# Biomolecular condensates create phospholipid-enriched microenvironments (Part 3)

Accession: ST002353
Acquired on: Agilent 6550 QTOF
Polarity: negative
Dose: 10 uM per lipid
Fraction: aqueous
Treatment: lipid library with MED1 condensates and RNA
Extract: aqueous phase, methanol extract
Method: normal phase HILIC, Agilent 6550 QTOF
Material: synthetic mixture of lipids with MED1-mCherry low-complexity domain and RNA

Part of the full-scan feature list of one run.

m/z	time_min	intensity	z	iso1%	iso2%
338.963	1.67	2.3e5	1	13	55
575.036	1.67	2.2e5	1	23	-
495.043	1.67	1.7e5	-	-	-
214.988	1.67	1.6e5	-	-	-
472.027	1.67	1.3e5	1	38	30
784.089	1.67	1.0e5	-	-	-
553.027	1.67	7.0e4	-	-	-
649.057	1.67	6.5e4	1	34	-
396.021	1.69	1.0e7	1	13	49
757.071	1.69	1.1e6	1	31	71
400.015	1.69	6.2e5	1	16	7
360.044	1.69	5.8e5	-	-	-
761.065	1.69	2.2e5	-	-	-
362.040	1.69	1.1e5	-	-	-
603.059	1.70	4.0e5	1	25	61
964.110	1.70	2.4e5	-	-	-
966.108	1.70	2.0e5	-	-	-
170.082	1.70	1.3e5	-	-	-
428.027	1.70	6.1e4	-	-	-
607.052	1.70	5.4e4	-	-	-
755.055	1.72	1.8e5	-	-	-
247.094	1.72	1.2e5	-	-	-
482.068	1.72	7.2e4	-	-	-
170.997	1.72	4.4e4	-	-	-
291.085	1.74	2.3e7	1	18	3
273.072	1.74	8.4e4	-	-	-
339.928	1.75	4.1e4	-	-	-
291.149	1.80	1.8e6	-	-	-
198.955	1.80	4.0e4	-	-	-
312.908	1.82	1.5e5	1	29	47
330.919	1.82	1.4e5	1	23	49
258.921	1.82	1.0e5	-	-	-
286.912	1.82	5.7e4	-	-	-
336.899	1.82	5.1e4	-	-	-
290.099	1.82	5.1e4	-	-	-
571.165	1.83	4.6e4	-	-	-
351.049	1.87	8.9e4	-	-	-
369.060	1.87	6.6e4	-	-	-
276.006	1.87	4.5e4	-	-	-
170.998	1.88	6.8e4	-	-	-
59.014	1.90	1.9e5	-	-	-
165.020	1.90	1.8e5	1	11	-
200.989	1.90	1.4e5	-	-	-
132.955	1.90	7.1e4	-	-	-
213.009	1.90	4.1e4	-	-	-
130.958	1.92	1.8e5	-	-	-
214.099	1.92	4.8e4	-	-	-
317.027	1.92	4.2e4	-	-	-
493.076	1.92	4.2e4	-	-	-
267.015	1.93	1.8e5	-	-	-
234.005	1.93	1.0e5	-	-	-
155.866	1.93	6.3e4	-	-	-
153.869	1.97	9.2e4	-	-	-
417.073	1.98	2.3e5	1	25	-
326.031	1.98	2.1e5	1	22	-
252.016	1.98	9.1e4	-	-	-
197.013	1.98	9.0e4	-	-	-
233.155	1.98	8.8e4	1	20	-
345.149	1.98	4.3e4	-	-	-
253.001	2.02	1.1e5	-	-	-
190.016	2.02	4.1e4	-	-	-
154.966	2.03	2.7e5	-	-	-
329.031	2.03	1.2e5	1	17	-
293.176	2.03	8.8e4	-	-	-
309.171	2.03	7.6e4	-	-	-
182.998	2.03	7.3e4	-	-	-
96.961	2.03	5.5e4	-	-	-
343.996	2.07	1.5e6	1	14	3
296.064	2.08	5.0e4	-	-	-
208.935	2.10	1.5e6	-	-	-
210.932	2.10	5.4e5	-	-	-
209.935	2.10	1.4e5	-	-	-
172.958	2.10	7.4e4	-	-	-
211.932	2.10	5.3e4	-	-	-
431.220	2.10	4.4e4	-	-	-
242.176	2.13	3.1e5	1	15	-
278.153	2.13	1.3e5	1	16	36
286.912	2.13	7.9e4	-	-	-
194.906	2.13	4.7e4	-	-	-
288.909	2.13	3.9e4	-	-	-
312.908	2.15	1.6e5	1	29	46
336.899	2.15	7.8e4	1	25	-
228.161	2.15	4.3e4	-	-	-
232.925	2.15	4.3e4	-	-	-
311.912	2.15	3.9e4	-	-	-
315.042	2.17	1.8e5	-	-	-
330.919	2.17	1.3e5	1	25	45
258.921	2.17	7.6e4	-	-	-
198.955	2.17	4.2e4	-	-	-
168.982	2.18	7.5e4	-	-	-
352.213	2.36	1.0e5	-	-	-
403.067	2.40	3.3e5	1	15	8
388.190	2.40	1.2e5	1	22	36
376.224	2.40	4.2e4	-	-	-
272.993	2.41	6.0e4	-	-	-
344.164	2.45	4.9e4	-	-	-
691.397	2.46	5.5e4	-	-	-
384.021	2.53	3.0e6	1	13	48
388.015	2.53	2.0e5	1	15	-
460.027	2.53	1.3e5	1	21	26
153.006	2.53	8.6e4	-	-	-
348.043	2.53	4.6e4	-	-	-
398.027	2.55	6.0e4	1	23	42
382.005	2.56	3.4e5	1	15	-
276.138	2.58	3.3e5	1	16	33
260.143	2.58	1.5e5	-	-	-
262.140	2.58	5.6e4	-	-	-
311.154	2.60	5.4e5	1	17	34
414.031	2.60	5.5e4	-	-	-
743.055	2.61	8.2e4	1	33	75
667.065	2.61	5.4e4	1	31	40
132.869	2.61	4.2e4	-	-	-
80.966	2.63	5.9e5	-	-	-
110.976	2.63	2.8e5	-	-	-
591.060	2.65	2.0e6	1	23	61
293.186	2.65	1.2e5	1	22	-
329.163	2.65	1.0e5	1	24	34
398.018	2.65	8.7e4	1	23	19
89.025	2.65	8.7e4	-	-	-
251.177	2.65	5.7e4	-	-	-
595.054	2.66	2.4e5	1	21	14
365.222	2.68	2.1e5	1	20	33
214.039	2.69	1.6e5	-	-	-
798.097	2.69	1.5e5	1	33	77
327.148	2.69	4.9e4	-	-	-
91.040	2.75	1.6e5	-	-	-
571.166	2.75	1.5e5	1	30	11
447.134	2.75	1.2e5	1	20	-
163.025	2.75	4.5e4	-	-	-
184.008	2.76	1.4e5	-	-	-
129.000	2.81	7.9e4	-	-	-
555.221	2.83	4.6e5	1	32	13
152.003	2.83	1.0e5	-	-	-
541.204	2.83	9.3e4	1	32	-
130.995	2.83	5.5e4	-	-	-
70.946	2.83	5.3e4	-	-	-
343.996	2.84	1.3e6	1	13	3
571.289	2.84	2.9e5	1	27	-
315.041	2.84	2.3e5	1	13	-
342.002	2.84	9.0e4	-	-	-
335.047	2.84	7.0e4	-	-	-
340.002	2.84	4.6e4	-	-	-
497.168	2.86	2.3e6	1	26	11
192.052	2.86	5.3e5	1	8	-
184.996	2.86	5.0e5	1	7	9
483.152	2.86	4.5e5	1	27	13
511.183	2.86	1.6e5	1	29	-
228.028	2.86	5.7e4	-	-	-
293.176	2.86	4.7e4	-	-	-
120.067	2.86	4.1e4	-	-	-
286.970	2.88	3.6e5	-	-	-
230.965	2.88	1.9e5	-	-	-
220.988	2.88	1.4e5	-	-	-
665.355	2.88	1.2e5	1	40	-
469.136	2.88	1.2e5	-	-	-
188.982	2.88	1.2e5	-	-	-
427.031	2.88	1.2e5	1	29	-
238.980	2.88	9.4e4	-	-	-
192.894	2.88	8.9e4	-	-	-
270.986	2.88	6.6e4	-	-	-
495.151	2.88	6.6e4	-	-	-
328.982	2.88	6.4e4	-	-	-
651.339	2.88	5.6e4	-	-	-
399.056	2.88	5.2e4	-	-	-
288.972	2.88	5.1e4	-	-	-
413.072	2.88	4.4e4	-	-	-
427.087	2.88	4.0e4	-	-	-
248.081	2.89	3.6e5	2	29	-
138.985	2.89	2.2e5	-	-	-
579.059	2.89	1.7e5	-	-	-
253.000	2.89	9.8e4	-	-	-
241.073	2.89	8.3e4	-	-	-
213.012	2.89	6.5e4	-	-	-
789.258	2.91	5.6e5	1	40	18
153.869	2.91	2.3e5	-	-	-
155.866	2.91	1.6e5	-	-	-
775.241	2.91	1.2e5	-	-	-
403.067	2.93	4.6e5	1	14	7
389.050	2.94	9.0e4	-	-	-
329.028	2.94	5.3e4	-	-	-
417.072	2.96	1.8e5	1	29	-
326.030	2.96	1.4e5	1	20	-
137.892	2.96	5.1e4	-	-	-
605.151	2.96	4.2e4	-	-	-
134.895	2.98	1.4e6	-	-	-
267.015	2.98	1.1e5	1	19	-
234.005	2.98	7.3e4	-	-	-
132.900	2.98	6.6e4	-	-	-
621.119	2.98	6.0e4	-	-	-
136.892	2.99	4.5e5	-	-	-
135.895	2.99	1.5e5	-	-	-
233.155	2.99	1.1e5	-	-	-
402.082	3.04	1.6e5	-	-	-
248.974	3.08	1.2e6	-	-	-
913.210	3.16	6.1e4	1	39	-
392.011	3.29	3.0e5	1	31	-
112.986	3.31	3.8e5	-	-	-
194.906	3.36	2.1e5	-	-	-
391.009	3.37	1.3e6	-	-	-
332.174	3.41	5.6e4	-	-	-
